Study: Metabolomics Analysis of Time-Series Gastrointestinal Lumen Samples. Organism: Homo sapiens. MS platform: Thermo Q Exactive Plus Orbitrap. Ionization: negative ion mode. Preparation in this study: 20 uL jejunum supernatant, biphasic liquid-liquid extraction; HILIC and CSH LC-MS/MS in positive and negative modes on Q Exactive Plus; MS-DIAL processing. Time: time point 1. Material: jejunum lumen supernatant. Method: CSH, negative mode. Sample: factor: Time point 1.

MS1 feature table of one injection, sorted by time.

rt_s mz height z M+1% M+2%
591 240.945 2.2e5 - - -
591 440.948 1.5e5 - - -
591 211.222 1.0e5 - - -
591 394.262 7.4e4 - - -
591 359.030 7.2e4 - - -
591 157.011 6.9e4 - - -
591 314.968 6.5e4 - - -
591 212.097 2.6e5 - - -
591 157.085 1.3e5 - - -
591 214.126 5.8e4 - - -
592 374.894 9.7e4 - - -
592 302.088 7.3e4 - - -
592 215.081 7.1e4 - - -
592 256.956 6.6e4 - - -
592 212.047 2.1e5 - - -
592 141.047 2.0e5 - - -
592 126.091 1.6e5 - - -
592 143.990 7.7e4 - - -
592 158.970 7.4e4 - - -
592 416.953 6.5e4 - - -
592 379.279 6.3e4 - - -
593 414.997 7.0e4 - - -
593 135.034 2.7e5 - - -
593 274.971 5.8e4 - - -
594 795.593 7.3e4 - - -
594 216.996 7.0e4 - - -
594 341.126 6.3e4 - - -
594 819.638 2.3e5 1 59 -
594 468.969 1.6e5 - - -
594 363.256 6.5e4 - - -
594 405.303 6.4e4 - - -
594 215.081 6.1e4 - - -
594 297.152 5.8e4 - - -
594 213.089 1.6e5 - - -
594 281.248 1.5e5 - - -
594 418.911 7.1e4 - - -
594 215.067 6.9e4 - - -
595 176.982 1.8e5 - - -
595 211.066 5.7e4 - - -
596 137.026 2.4e5 - - -
596 220.959 6.7e4 - - -
596 330.963 6.6e4 - - -
596 318.979 6.1e4 - - -
596 233.154 6.0e4 - - -
597 480.988 6.3e4 - - -
597 115.919 1.7e5 - - -
597 218.962 1.2e5 - - -
597 234.981 6.4e4 - - -
597 226.054 7.3e4 - - -
599 239.095 1.3e5 - - -
599 400.982 7.8e4 - - -
600 116.971 3.2e5 - - -
600 426.932 2.3e5 - - -
600 137.026 2.1e5 - - -
600 232.978 1.5e5 - - -
600 383.174 7.4e4 - - -
600 192.957 7.0e4 - - -
600 166.992 6.2e4 - - -
600 141.047 2.2e5 - - -
600 325.183 2.1e5 - - -
600 379.268 1.5e5 - - -
600 494.919 1.2e5 - - -
601 213.089 1.8e5 - - -
601 213.134 1.5e5 - - -
601 577.413 1.2e5 - - -
601 176.948 7.2e4 - - -
601 232.964 6.9e4 - - -
601 387.061 5.9e4 - - -
601 214.127 5.6e4 - - -
601 322.893 1.2e5 - - -
601 466.972 6.5e4 - - -
601 135.034 2.6e5 - - -
601 363.256 7.8e4 - - -
602 345.014 2.5e5 - - -
602 126.091 1.6e5 - - -
602 215.081 1.2e5 - - -
602 160.972 7.6e4 - - -
602 263.012 1.5e5 - - -
602 404.896 1.4e5 - - -
602 212.930 6.6e4 - - -
603 242.984 6.6e4 - - -
603 139.005 4.0e5 - - -
603 212.039 1.2e5 - - -
603 154.995 1.2e5 - - -
603 196.024 7.6e4 - - -
604 212.052 2.6e5 - - -
604 215.081 9.6e4 - - -
604 138.018 6.1e4 - - -
604 141.009 1.8e5 - - -
604 128.003 1.7e5 - - -
604 359.997 6.0e4 - - -
605 176.982 2.2e5 - - -
605 233.923 1.4e5 - - -
605 418.912 1.2e5 - - -
605 447.217 7.3e4 - - -
605 302.088 5.6e4 - - -
606 300.911 1.4e5 - - -
606 463.011 1.3e5 - - -
606 619.460 6.7e4 - - -
607 239.095 1.4e5 - - -
607 486.898 1.4e5 - - -
607 292.010 1.8e5 - - -
607 394.262 1.3e5 - - -
607 497.001 7.4e4 - - -
607 466.973 6.6e4 - - -
607 480.988 6.1e4 - - -
607 214.128 6.0e4 - - -
607 218.005 2.9e5 - - -
607 450.313 1.7e5 - - -
607 157.010 7.9e4 - - -
607 314.968 6.2e4 - - -
608 137.026 1.9e5 - - -
608 220.959 6.1e4 - - -
608 119.024 5.5e4 - - -
609 262.926 1.7e5 - - -
609 212.103 1.6e5 - - -
609 220.019 1.1e5 - - -
609 217.006 7.0e4 - - -
609 494.968 6.2e4 - - -
609 332.269 5.8e4 - - -
609 234.920 1.6e5 - - -
610 135.034 2.3e5 - - -
610 156.942 7.4e4 - - -
610 220.995 7.4e4 - - -
610 246.980 6.6e4 - - -
610 330.914 6.9e4 - - -
610 274.180 7.6e4 - - -
611 302.968 1.4e5 - - -
611 508.348 6.9e4 - - -
611 116.971 3.2e5 - - -
611 212.052 2.2e5 - - -
612 196.024 1.2e5 - - -
612 233.154 9.8e4 - - -
612 414.998 6.2e4 - - -
612 300.008 5.7e4 - - -
612 297.997 5.6e4 - - -
612 198.974 5.5e4 - - -
613 352.977 1.4e5 - - -
613 619.460 1.2e5 - - -
613 404.950 8.0e4 - - -
613 213.015 7.9e4 - - -
613 891.677 6.3e4 - - -
613 297.152 5.7e4 - - -
613 374.013 1.8e5 - - -
613 409.243 1.4e5 - - -
613 387.061 7.9e4 - - -
613 486.899 6.8e4 - - -
613 413.002 2.0e5 - - -
613 248.996 1.8e5 - - -
613 819.639 1.5e5 - - -
613 482.985 1.4e5 - - -
613 482.332 6.7e4 - - -
614 163.111 2.4e5 - - -
614 382.914 1.4e5 - - -
614 483.327 1.4e5 - - -
614 227.201 1.3e5 - - -
614 537.015 1.3e5 - - -
614 300.125 7.4e4 - - -
614 166.992 6.8e4 - - -
614 212.051 2.6e5 - - -
614 135.034 2.4e5 - - -
614 394.286 1.6e5 - - -
614 154.995 7.6e4 - - -
614 272.095 6.9e4 - - -
614 140.979 5.6e4 - - -
615 141.045 2.4e5 - - -
615 256.956 1.3e5 - - -
615 216.996 8.0e4 - - -
615 497.001 7.7e4 - - -
615 468.969 7.7e4 - - -
615 141.009 2.1e5 - - -
615 318.979 1.2e5 - - -
616 359.998 6.2e4 - - -
616 276.942 2.2e5 - - -
616 146.023 1.4e5 - - -
616 160.972 1.1e5 - - -
616 173.117 6.7e4 - - -
616 143.070 6.1e4 - - -
617 116.971 3.3e5 - - -
617 413.002 2.2e5 - - -
617 465.324 1.4e5 - - -
617 463.011 7.8e4 - - -
617 820.640 7.0e4 - - -
617 212.926 3.2e5 - - -
617 211.226 3.1e5 - - -
617 176.982 1.8e5 - - -
617 234.981 6.9e4 - - -
617 270.974 6.9e4 - - -
617 347.010 6.9e4 - - -
617 242.984 5.8e4 - - -
617 388.028 1.3e5 - - -
617 466.972 7.4e4 - - -
617 227.201 6.0e4 - - -
618 137.026 3.0e5 - - -
618 262.020 2.2e5 - - -
618 136.990 1.6e5 - - -
618 220.019 1.3e5 - - -
618 302.088 7.7e4 - - -
618 440.948 6.6e4 - - -
618 214.012 5.5e4 - - -
